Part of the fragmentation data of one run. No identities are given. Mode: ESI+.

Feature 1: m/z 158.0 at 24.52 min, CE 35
95.0; 2 | 97.0; 19 | 102.1; 7 | 107.0; 26 | 114.1; 2 | 115.0; 5 | 116.0; 4 | 117.0; 100 | 129.1; 3 | 130.1; 2 | 139.0; 12 | 140.1; 7 | 141.1; 3

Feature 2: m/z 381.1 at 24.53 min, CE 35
201.1; 100 | 219.0; 93 | 306.7; 19 | 307.8; 9 | 324.7; 8 | 334.0; 18 | 335.0; 78 | 336.9; 16 | 337.9; 8 | 339.0; 19 | 339.9; 27 | 351.9; 8 | 353.0; 28 | 354.9; 8 | 359.5; 11 | 362.1; 23 | 363.1; 73 | 364.0; 9 | 364.9; 27 | 365.9; 11 | 366.9; 41 | 372.3; 7

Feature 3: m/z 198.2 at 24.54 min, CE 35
69.0; 14 | 81.1; 16 | 83.1; 32 | 93.0; 12 | 95.0; 15 | 97.1; 35 | 100.1; 10 | 105.0; 7 | 107.1; 19 | 111.1; 13 | 114.1; 12 | 121.2; 19 | 125.1; 8 | 128.1; 13 | 135.2; 8 | 156.2; 7 | 157.0; 21 | 163.2; 21 | 170.1; 7 | 179.2; 19 | 180.1; 100 | 181.1; 12

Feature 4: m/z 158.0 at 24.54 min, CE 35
95.1; 3 | 97.0; 17 | 102.2; 7 | 107.0; 24 | 112.1; 2 | 113.0; 2 | 114.0; 3 | 115.0; 4 | 116.0; 4 | 117.0; 100 | 129.0; 2 | 130.0; 2 | 139.1; 14 | 140.1; 6 | 141.1; 2

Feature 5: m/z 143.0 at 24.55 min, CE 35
97.1; 5 | 98.0; 10 | 102.0; 100 | 114.0; 2 | 115.0; 6 | 120.0; 7 | 121.5; 6 | 124.3; 5 | 125.0; 31

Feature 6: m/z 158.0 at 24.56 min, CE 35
95.0; 3 | 97.0; 10 | 102.1; 7 | 107.0; 26 | 114.1; 2 | 115.0; 3 | 116.9; 100 | 128.9; 3 | 130.0; 2 | 139.0; 12 | 140.1; 7 | 141.0; 2

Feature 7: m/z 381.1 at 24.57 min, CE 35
201.1; 100 | 219.0; 72 | 307.0; 13 | 307.8; 8 | 324.9; 10 | 333.2; 5 | 334.0; 13 | 334.9; 76 | 336.0; 14 | 336.9; 17 | 338.2; 6 | 339.0; 13 | 339.8; 16 | 341.0; 4 | 351.4; 8 | 353.0; 18 | 353.9; 5 | 362.3; 32 | 363.1; 45 | 364.0; 7 | 364.9; 20 | 366.8; 38

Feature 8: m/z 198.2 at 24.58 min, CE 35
69.0; 12 | 81.0; 14 | 83.0; 26 | 86.0; 6 | 93.0; 10 | 95.1; 15 | 97.1; 28 | 100.0; 10 | 105.0; 6 | 107.1; 14 | 111.1; 11 | 114.2; 11 | 121.1; 15 | 125.1; 8 | 128.2; 11 | 135.2; 6 | 156.1; 7 | 157.0; 20 | 163.1; 15 | 179.1; 19 | 180.1; 100 | 181.1; 11

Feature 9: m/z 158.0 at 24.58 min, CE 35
95.1; 3 | 97.0; 18 | 102.1; 7 | 107.0; 28 | 114.1; 2 | 115.0; 5 | 116.8; 100 | 129.0; 3 | 130.1; 3 | 139.0; 14 | 140.0; 6

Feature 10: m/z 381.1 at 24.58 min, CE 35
201.0; 100 | 219.0; 92 | 306.9; 20 | 312.9; 5 | 321.2; 8 | 324.9; 11 | 334.0; 7 | 334.9; 88 | 336.0; 18 | 336.9; 25 | 338.0; 9 | 339.0; 13 | 339.8; 20 | 351.9; 13 | 353.0; 26 | 359.7; 7 | 361.9; 20 | 363.0; 85 | 363.9; 16 | 364.9; 29 | 366.0; 10 | 366.9; 52

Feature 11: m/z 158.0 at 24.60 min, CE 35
95.0; 2 | 97.0; 18 | 102.1; 8 | 107.0; 28 | 114.1; 2 | 115.0; 5 | 116.1; 5 | 117.0; 100 | 129.1; 2 | 130.1; 2 | 139.1; 12 | 140.1; 7 | 141.1; 2

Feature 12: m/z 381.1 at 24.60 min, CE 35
201.0; 100 | 219.0; 78 | 306.9; 21 | 321.2; 7 | 324.9; 13 | 334.0; 14 | 334.9; 78 | 336.0; 9 | 336.9; 17 | 337.9; 6 | 339.1; 19 | 339.9; 25 | 351.1; 7 | 352.9; 33 | 353.9; 6 | 356.9; 5 | 360.0; 8 | 362.0; 27 | 363.1; 75 | 364.8; 28 | 365.8; 11 | 366.9; 25

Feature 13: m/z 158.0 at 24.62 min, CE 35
95.0; 3 | 97.0; 9 | 102.1; 7 | 107.0; 26 | 111.1; 2 | 114.1; 2 | 115.0; 2 | 116.9; 100 | 128.9; 2 | 130.1; 2 | 139.0; 12 | 140.1; 6

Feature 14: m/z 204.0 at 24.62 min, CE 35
114.1; 6 | 126.2; 2 | 145.1; 3 | 161.2; 2 | 162.9; 100 | 168.1; 8 | 181.0; 19 | 185.1; 2 | 186.1; 6 | 187.1; 2

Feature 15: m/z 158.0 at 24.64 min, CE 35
95.0; 3 | 97.0; 10 | 102.1; 8 | 107.0; 26 | 111.1; 3 | 114.1; 2 | 115.1; 3 | 116.9; 100 | 129.1; 2 | 130.0; 2 | 139.1; 14 | 140.1; 6 | 141.1; 2

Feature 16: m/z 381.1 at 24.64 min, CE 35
201.0; 89 | 203.3; 6 | 219.1; 100 | 306.9; 14 | 317.1; 9 | 324.9; 10 | 334.0; 11 | 334.9; 80 | 335.9; 16 | 337.0; 12 | 339.0; 13 | 340.0; 21 | 351.1; 8 | 352.9; 26 | 362.3; 23 | 363.2; 67 | 364.0; 13 | 364.9; 18 | 366.0; 8 | 366.9; 56 | 371.7; 10 | 381.0; 7

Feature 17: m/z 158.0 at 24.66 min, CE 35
95.0; 3 | 97.0; 14 | 102.1; 7 | 107.0; 27 | 111.1; 2 | 114.0; 2 | 115.0; 4 | 116.1; 5 | 116.9; 100 | 129.1; 3 | 130.1; 2 | 139.1; 14 | 140.0; 6 | 141.1; 3

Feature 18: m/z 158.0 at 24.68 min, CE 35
94.9; 3 | 97.0; 13 | 102.1; 7 | 107.0; 27 | 111.1; 2 | 114.1; 2 | 115.1; 4 | 116.9; 100 | 129.1; 2 | 130.0; 2 | 139.0; 13 | 140.0; 5 | 141.1; 2

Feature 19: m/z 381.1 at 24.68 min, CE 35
201.0; 100 | 219.0; 93 | 306.9; 24 | 325.0; 10 | 333.1; 8 | 334.0; 16 | 334.9; 74 | 335.9; 12 | 336.9; 18 | 339.0; 13 | 339.9; 24 | 344.9; 10 | 350.9; 12 | 352.1; 7 | 352.9; 26 | 354.0; 7 | 362.1; 27 | 363.2; 93 | 364.8; 41 | 365.8; 11 | 366.9; 59 | 380.8; 6

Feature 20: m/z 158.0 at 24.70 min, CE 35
95.0; 3 | 97.0; 9 | 102.1; 8 | 107.0; 28 | 111.1; 2 | 114.1; 3 | 115.0; 3 | 116.1; 4 | 117.0; 100 | 129.1; 3 | 130.1; 3 | 139.0; 14 | 140.1; 7 | 141.0; 2

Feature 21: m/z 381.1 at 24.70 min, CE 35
201.0; 100 | 219.0; 88 | 306.9; 15 | 308.0; 7 | 321.0; 8 | 324.9; 7 | 333.9; 12 | 334.9; 72 | 335.9; 6 | 336.9; 19 | 339.0; 15 | 339.9; 16 | 345.2; 7 | 350.9; 5 | 352.0; 6 | 352.9; 25 | 355.0; 6 | 362.0; 21 | 363.0; 65 | 364.6; 24 | 365.8; 6 | 366.8; 21

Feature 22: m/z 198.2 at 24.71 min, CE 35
69.0; 12 | 81.1; 15 | 83.1; 31 | 86.2; 6 | 93.1; 13 | 95.1; 16 | 97.1; 39 | 100.1; 13 | 105.0; 7 | 107.1; 19 | 111.1; 14 | 114.1; 12 | 121.1; 17 | 125.1; 9 | 128.2; 11 | 135.1; 6 | 156.2; 8 | 157.0; 22 | 163.2; 19 | 179.2; 29 | 180.0; 100 | 181.0; 10

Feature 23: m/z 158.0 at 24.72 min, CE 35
95.1; 3 | 97.0; 16 | 102.1; 6 | 107.0; 26 | 111.2; 2 | 114.1; 3 | 115.0; 4 | 116.1; 5 | 117.0; 100 | 129.0; 3 | 130.0; 2 | 139.0; 13 | 140.1; 6 | 141.0; 3

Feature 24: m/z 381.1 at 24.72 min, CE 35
201.0; 93 | 219.0; 100 | 306.9; 23 | 307.9; 7 | 321.1; 8 | 324.8; 10 | 325.4; 5 | 334.0; 22 | 335.0; 80 | 336.9; 19 | 339.1; 18 | 340.0; 18 | 345.0; 6 | 352.1; 10 | 352.9; 22 | 357.0; 5 | 362.1; 26 | 363.1; 72 | 364.0; 9 | 364.9; 23 | 366.0; 11 | 367.0; 19

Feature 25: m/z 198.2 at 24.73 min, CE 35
69.0; 10 | 79.0; 6 | 81.1; 14 | 83.1; 27 | 86.1; 5 | 93.1; 10 | 95.2; 14 | 97.1; 34 | 100.2; 10 | 105.1; 7 | 107.1; 15 | 111.1; 12 | 114.1; 11 | 121.1; 17 | 125.1; 8 | 128.2; 10 | 156.2; 6 | 157.0; 17 | 163.1; 17 | 179.2; 18 | 180.1; 100 | 181.1; 8

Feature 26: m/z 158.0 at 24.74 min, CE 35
94.9; 3 | 97.0; 11 | 102.1; 6 | 107.0; 26 | 111.2; 2 | 114.1; 2 | 115.0; 3 | 116.9; 100 | 129.1; 3 | 139.0; 13 | 140.0; 6 | 141.1; 2

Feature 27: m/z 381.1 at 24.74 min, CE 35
201.0; 94 | 218.9; 100 | 306.9; 22 | 307.9; 6 | 324.9; 11 | 334.0; 11 | 335.0; 62 | 336.0; 10 | 336.9; 17 | 337.8; 7 | 338.9; 15 | 339.9; 16 | 352.9; 21 | 354.0; 5 | 355.0; 6 | 357.7; 7 | 362.3; 24 | 363.1; 66 | 363.9; 10 | 364.9; 19 | 365.9; 7 | 366.8; 36

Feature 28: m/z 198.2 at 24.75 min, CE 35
69.0; 12 | 79.0; 6 | 81.1; 11 | 83.1; 29 | 86.1; 6 | 93.0; 10 | 95.1; 16 | 97.1; 29 | 100.1; 11 | 105.1; 7 | 107.1; 15 | 111.1; 12 | 114.2; 12 | 121.1; 16 | 128.1; 10 | 135.2; 6 | 156.3; 7 | 157.0; 16 | 163.2; 17 | 179.1; 17 | 180.1; 100 | 181.1; 12

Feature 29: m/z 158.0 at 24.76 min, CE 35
95.0; 3 | 97.0; 12 | 102.1; 8 | 107.0; 28 | 111.2; 2 | 114.1; 2 | 115.0; 3 | 116.9; 100 | 129.1; 3 | 130.1; 2 | 139.0; 13 | 140.0; 7

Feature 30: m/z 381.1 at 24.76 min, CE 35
201.0; 100 | 218.9; 91 | 289.1; 4 | 306.9; 15 | 320.9; 8 | 325.0; 7 | 334.1; 14 | 334.9; 89 | 335.9; 10 | 337.0; 14 | 338.0; 7 | 339.0; 12 | 339.9; 26 | 349.1; 5 | 351.0; 6 | 352.9; 36 | 362.3; 32 | 363.2; 80 | 364.1; 10 | 364.9; 34 | 365.9; 9 | 367.0; 50

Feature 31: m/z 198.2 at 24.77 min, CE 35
69.0; 12 | 81.0; 15 | 83.1; 32 | 93.1; 13 | 95.1; 16 | 97.1; 34 | 100.1; 11 | 105.1; 6 | 107.1; 14 | 109.1; 7 | 111.1; 12 | 114.1; 11 | 121.1; 15 | 125.1; 8 | 128.1; 12 | 135.1; 6 | 156.1; 6 | 157.0; 20 | 163.2; 16 | 179.1; 16 | 180.0; 100 | 181.1; 12

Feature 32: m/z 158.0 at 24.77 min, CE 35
95.0; 3 | 97.0; 12 | 102.2; 7 | 107.0; 27 | 111.2; 2 | 114.1; 2 | 115.0; 3 | 116.9; 100 | 129.1; 3 | 139.0; 14 | 140.1; 7 | 141.1; 2

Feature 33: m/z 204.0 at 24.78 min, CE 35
114.1; 8 | 126.1; 3 | 138.1; 3 | 145.1; 3 | 156.2; 2 | 163.0; 100 | 168.1; 11 | 181.0; 20 | 185.1; 3 | 186.1; 8

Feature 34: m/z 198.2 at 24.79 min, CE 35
69.1; 16 | 81.1; 16 | 83.1; 36 | 86.1; 9 | 93.1; 13 | 95.1; 18 | 97.1; 43 | 100.1; 14 | 105.1; 9 | 107.1; 21 | 111.1; 16 | 114.1; 14 | 121.1; 19 | 125.1; 10 | 128.1; 13 | 135.1; 8 | 156.2; 9 | 157.0; 24 | 163.1; 21 | 179.2; 34 | 180.1; 100 | 181.1; 12

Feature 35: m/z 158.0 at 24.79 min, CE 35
95.0; 3 | 97.0; 20 | 102.2; 8 | 107.0; 26 | 111.1; 2 | 114.0; 2 | 115.0; 5 | 116.0; 4 | 117.0; 100 | 129.1; 3 | 130.1; 2 | 139.1; 13 | 140.0; 6

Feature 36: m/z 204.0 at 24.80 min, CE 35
114.1; 6 | 126.1; 3 | 138.1; 2 | 145.1; 3 | 163.0; 100 | 168.0; 8 | 181.0; 20 | 185.1; 2 | 186.1; 7

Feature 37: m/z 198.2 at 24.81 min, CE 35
69.0; 13 | 79.0; 7 | 81.1; 15 | 83.1; 35 | 93.0; 12 | 95.1; 16 | 97.1; 36 | 100.1; 10 | 105.1; 8 | 107.0; 20 | 111.1; 14 | 114.1; 12 | 121.1; 20 | 125.1; 8 | 128.1; 14 | 156.2; 8 | 157.0; 21 | 163.1; 18 | 170.1; 6 | 179.2; 21 | 180.1; 100 | 181.1; 13

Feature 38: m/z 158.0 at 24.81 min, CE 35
95.0; 3 | 97.0; 8 | 102.1; 7 | 107.0; 25 | 111.2; 2 | 114.2; 2 | 115.1; 2 | 116.9; 100 | 129.1; 2 | 130.1; 2 | 139.0; 13 | 140.0; 6 | 141.2; 2

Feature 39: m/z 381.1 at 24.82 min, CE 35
201.0; 96 | 219.0; 100 | 306.9; 15 | 321.1; 7 | 324.9; 8 | 334.0; 14 | 334.9; 63 | 335.9; 6 | 337.0; 13 | 338.3; 6 | 339.0; 13 | 339.9; 17 | 350.9; 5 | 352.1; 8 | 353.0; 24 | 360.2; 5 | 362.0; 20 | 363.1; 66 | 364.1; 6 | 364.9; 28 | 366.0; 6 | 366.9; 19

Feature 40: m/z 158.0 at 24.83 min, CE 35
95.0; 3 | 97.0; 9 | 102.1; 7 | 107.0; 26 | 114.1; 2 | 115.0; 2 | 116.0; 4 | 117.0; 100 | 129.1; 3 | 130.0; 2 | 139.1; 14 | 140.1; 7 | 141.1; 2

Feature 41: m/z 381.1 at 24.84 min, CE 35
201.0; 100 | 219.0; 88 | 307.0; 13 | 321.1; 6 | 324.8; 7 | 334.0; 20 | 334.9; 59 | 335.9; 9 | 336.8; 13 | 337.9; 6 | 339.0; 14 | 340.0; 15 | 345.2; 4 | 350.9; 4 | 352.0; 5 | 352.9; 26 | 362.1; 26 | 363.1; 61 | 364.0; 10 | 364.9; 24 | 366.0; 8 | 366.9; 14

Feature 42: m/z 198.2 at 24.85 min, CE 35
69.0; 15 | 79.1; 8 | 81.1; 17 | 83.0; 36 | 86.0; 7 | 93.0; 10 | 95.0; 18 | 97.1; 33 | 100.1; 11 | 105.0; 8 | 107.2; 16 | 111.1; 11 | 114.2; 15 | 121.1; 22 | 125.1; 9 | 128.1; 14 | 156.2; 11 | 157.0; 20 | 163.2; 18 | 179.2; 22 | 180.1; 100 | 181.1; 14

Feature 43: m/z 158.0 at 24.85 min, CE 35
95.1; 3 | 96.9; 21 | 102.1; 7 | 107.0; 27 | 111.1; 2 | 114.1; 3 | 115.0; 6 | 116.2; 6 | 117.0; 100 | 129.0; 3 | 130.0; 2 | 139.0; 13 | 140.1; 6 | 141.1; 2

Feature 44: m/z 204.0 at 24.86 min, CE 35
114.1; 6 | 126.1; 3 | 138.1; 2 | 145.1; 2 | 161.2; 2 | 163.0; 100 | 168.1; 10 | 181.0; 20 | 185.2; 3 | 186.1; 6

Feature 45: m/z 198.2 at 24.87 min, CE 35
69.0; 13 | 81.1; 15 | 83.0; 28 | 86.1; 6 | 93.0; 10 | 95.1; 17 | 97.1; 32 | 100.2; 11 | 105.1; 6 | 107.1; 16 | 109.1; 6 | 111.1; 11 | 114.1; 11 | 121.1; 16 | 125.0; 6 | 128.1; 9 | 156.1; 6 | 156.9; 20 | 163.1; 23 | 179.1; 16 | 180.1; 100 | 181.1; 11

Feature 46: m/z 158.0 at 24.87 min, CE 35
95.0; 3 | 97.0; 12 | 102.1; 8 | 107.0; 26 | 111.2; 2 | 114.1; 2 | 115.0; 3 | 116.9; 100 | 129.0; 2 | 130.0; 2 | 139.0; 13 | 140.1; 6 | 141.1; 2

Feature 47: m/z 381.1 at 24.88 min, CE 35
201.0; 96 | 219.0; 100 | 307.0; 21 | 321.2; 5 | 324.8; 10 | 333.0; 6 | 334.0; 13 | 334.9; 80 | 335.9; 12 | 336.9; 13 | 338.0; 6 | 339.0; 22 | 339.9; 24 | 351.1; 8 | 352.9; 24 | 354.9; 5 | 362.1; 22 | 363.0; 65 | 364.0; 5 | 364.9; 20 | 365.9; 8 | 366.9; 21

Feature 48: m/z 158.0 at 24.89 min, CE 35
95.1; 3 | 97.0; 9 | 102.1; 7 | 107.0; 26 | 111.1; 2 | 114.0; 2 | 115.0; 3 | 116.9; 100 | 129.1; 3 | 130.1; 2 | 139.0; 13 | 140.0; 6 | 141.0; 3

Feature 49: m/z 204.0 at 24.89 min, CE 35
114.1; 7 | 126.1; 3 | 138.1; 2 | 145.1; 3 | 163.0; 100 | 168.1; 10 | 181.0; 20 | 185.1; 3 | 186.1; 7

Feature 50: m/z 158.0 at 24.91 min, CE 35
95.0; 3 | 96.9; 23 | 102.1; 8 | 107.0; 26 | 111.2; 3 | 114.0; 2 | 115.0; 7 | 116.0; 5 | 116.9; 100 | 129.1; 3 | 130.1; 2 | 139.0; 12 | 140.0; 6 | 141.1; 3

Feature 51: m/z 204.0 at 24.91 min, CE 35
114.1; 7 | 126.1; 3 | 138.1; 2 | 145.2; 3 | 161.1; 2 | 163.0; 100 | 168.1; 11 | 181.0; 19 | 185.1; 3 | 186.1; 7 | 187.1; 2

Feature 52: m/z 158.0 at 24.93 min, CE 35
95.0; 3 | 97.0; 17 | 102.1; 7 | 107.0; 28 | 111.1; 2 | 114.1; 3 | 115.0; 4 | 116.2; 6 | 116.9; 100 | 129.0; 3 | 139.1; 14 | 140.0; 6 | 141.0; 3

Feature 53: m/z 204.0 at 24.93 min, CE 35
114.1; 6 | 126.1; 2 | 145.2; 3 | 161.1; 2 | 163.0; 100 | 168.1; 9 | 181.0; 18 | 185.1; 3 | 186.1; 6

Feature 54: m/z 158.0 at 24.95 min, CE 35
94.9; 3 | 97.0; 17 | 102.1; 7 | 107.0; 27 | 111.0; 2 | 113.0; 2 | 114.1; 2 | 115.0; 4 | 116.9; 100 | 128.9; 3 | 130.1; 3 | 139.0; 13 | 140.1; 5 | 141.1; 3

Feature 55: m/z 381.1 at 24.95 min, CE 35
201.0; 100 | 219.0; 80 | 306.9; 16 | 307.9; 4 | 317.0; 4 | 321.0; 5 | 325.1; 7 | 334.0; 13 | 334.9; 71 | 336.0; 9 | 336.9; 15 | 337.9; 6 | 339.0; 17 | 340.1; 18 | 352.1; 5 | 353.0; 25 | 362.2; 17 | 363.1; 59 | 364.0; 7 | 364.9; 21 | 366.0; 8 | 367.0; 23

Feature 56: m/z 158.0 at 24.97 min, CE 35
95.1; 3 | 97.0; 10 | 102.1; 7 | 107.0; 28 | 114.1; 2 | 115.0; 3 | 116.9; 100 | 129.0; 2 | 139.0; 13 | 140.0; 5 | 141.1; 2

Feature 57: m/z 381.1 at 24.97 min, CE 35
201.0; 93 | 219.0; 100 | 306.9; 14 | 307.9; 4 | 321.0; 6 | 325.0; 11 | 334.0; 13 | 335.0; 54 | 336.1; 7 | 337.0; 17 | 338.2; 4 | 339.0; 16 | 339.9; 17 | 345.1; 6 | 351.1; 5 | 352.9; 22 | 357.0; 4 | 362.1; 23 | 363.1; 52 | 364.1; 7 | 365.0; 25 | 366.8; 27

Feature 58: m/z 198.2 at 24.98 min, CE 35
69.0; 14 | 81.0; 15 | 83.1; 33 | 86.1; 6 | 93.1; 11 | 95.1; 14 | 97.1; 32 | 100.2; 10 | 105.1; 7 | 107.1; 17 | 111.1; 13 | 114.1; 11 | 121.1; 15 | 125.1; 7 | 128.1; 12 | 156.2; 8 | 157.0; 19 | 163.1; 18 | 169.0; 6 | 179.1; 19 | 180.1; 100 | 181.1; 10

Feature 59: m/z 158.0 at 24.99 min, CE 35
95.0; 3 | 97.0; 9 | 102.1; 7 | 107.0; 26 | 114.1; 2 | 115.1; 3 | 116.9; 100 | 129.1; 2 | 130.1; 2 | 139.0; 12 | 140.1; 6 | 141.0; 3

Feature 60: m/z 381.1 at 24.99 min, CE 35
201.0; 100 | 219.0; 95 | 306.9; 21 | 307.9; 7 | 321.1; 7 | 324.9; 8 | 334.0; 19 | 335.0; 74 | 336.0; 10 | 337.0; 13 | 339.0; 19 | 340.0; 21 | 345.1; 6 | 351.1; 8 | 352.9; 26 | 353.8; 7 | 362.2; 27 | 363.1; 72 | 364.1; 9 | 365.0; 12 | 365.9; 8 | 366.9; 27

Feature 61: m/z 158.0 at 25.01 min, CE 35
94.9; 3 | 97.0; 17 | 102.1; 8 | 107.0; 27 | 111.1; 2 | 114.1; 3 | 115.0; 3 | 116.9; 100 | 129.0; 2 | 130.1; 2 | 139.0; 12 | 140.0; 6 | 141.1; 3

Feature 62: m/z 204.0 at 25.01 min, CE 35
114.1; 6 | 126.1; 3 | 138.1; 2 | 145.1; 3 | 163.0; 100 | 168.0; 9 | 181.0; 19 | 185.1; 3 | 186.1; 6 | 187.1; 2
